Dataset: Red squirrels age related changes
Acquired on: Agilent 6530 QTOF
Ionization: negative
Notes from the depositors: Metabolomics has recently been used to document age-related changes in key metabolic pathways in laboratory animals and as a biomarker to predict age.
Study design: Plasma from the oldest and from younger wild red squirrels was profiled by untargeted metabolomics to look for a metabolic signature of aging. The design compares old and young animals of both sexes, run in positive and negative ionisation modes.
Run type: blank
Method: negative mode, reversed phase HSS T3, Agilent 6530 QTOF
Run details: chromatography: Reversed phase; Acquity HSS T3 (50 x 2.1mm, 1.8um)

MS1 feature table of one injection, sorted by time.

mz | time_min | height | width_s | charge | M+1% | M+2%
687.052 | 0.98 | 1.9e3 | 6 | 1 | 36 | 26
148.002 | 0.98 | 1.6e3 | 6 | - | - | -
556.983 | 0.98 | 1.3e3 | 5 | - | - | -
384.990 | 0.98 | 1.3e3 | 7 | - | - | -
96.930 | 0.99 | 8.1e3 | 5 | - | - | -
515.034 | 0.99 | 5.8e3 | 4 | 1 | 22 | -
391.009 | 0.99 | 3.8e3 | 7 | 1 | 27 | -
693.062 | 0.99 | 2.7e3 | 6 | - | - | -
579.035 | 0.99 | 2.0e3 | 7 | - | - | -
341.965 | 0.99 | 1.7e3 | 4 | - | - | -
185.014 | 0.99 | 1.7e3 | 5 | - | - | -
469.010 | 1.00 | 2.7e3 | 7 | 1 | 24 | -
476.946 | 1.00 | 1.9e3 | 7 | - | - | -
839.122 | 1.00 | 1.5e3 | 9 | 1 | 38 | -
861.097 | 1.00 | 1.4e3 | 6 | 1 | 35 | -
168.097 | 1.00 | 1.3e3 | 7 | - | - | -
671.081 | 1.01 | 8.1e3 | 7 | 1 | 32 | 11
325.000 | 1.01 | 7.4e3 | 5 | 1 | 17 | -
133.010 | 1.01 | 4.4e3 | 5 | - | - | -
123.976 | 1.01 | 3.6e3 | 7 | - | - | -
69.002 | 1.01 | 3.3e3 | 5 | - | - | -
665.070 | 1.01 | 2.7e3 | 7 | 1 | 32 | 23
562.985 | 1.01 | 2.6e3 | 5 | 1 | 24 | -
469.007 | 1.01 | 2.6e3 | 6 | 1 | 25 | -
540.996 | 1.01 | 2.2e3 | 6 | - | - | -
813.025 | 1.01 | 1.7e3 | 5 | 1 | 30 | 27
268.984 | 1.01 | 1.7e3 | 7 | - | - | -
753.007 | 1.01 | 1.3e3 | 4 | - | - | -
372.966 | 1.02 | 8.2e3 | 6 | - | - | -
414.952 | 1.02 | 3.3e3 | 7 | 1 | 16 | 41
737.035 | 1.02 | 3.1e3 | 5 | 1 | 37 | -
715.048 | 1.02 | 3.0e3 | 4 | - | - | -
644.987 | 1.02 | 1.6e3 | 5 | 1 | 31 | -
161.006 | 1.02 | 1.4e3 | 7 | - | - | -
623.000 | 1.02 | 4.7e3 | 4 | 1 | 22 | 15
454.966 | 1.02 | 2.5e3 | 5 | - | - | -
533.975 | 1.02 | 2.4e3 | 7 | - | - | -
571.010 | 1.03 | 6.8e3 | 4 | 1 | 21 | -
202.961 | 1.03 | 3.0e3 | 3 | - | - | -
112.899 | 1.03 | 2.4e3 | 7 | - | - | -
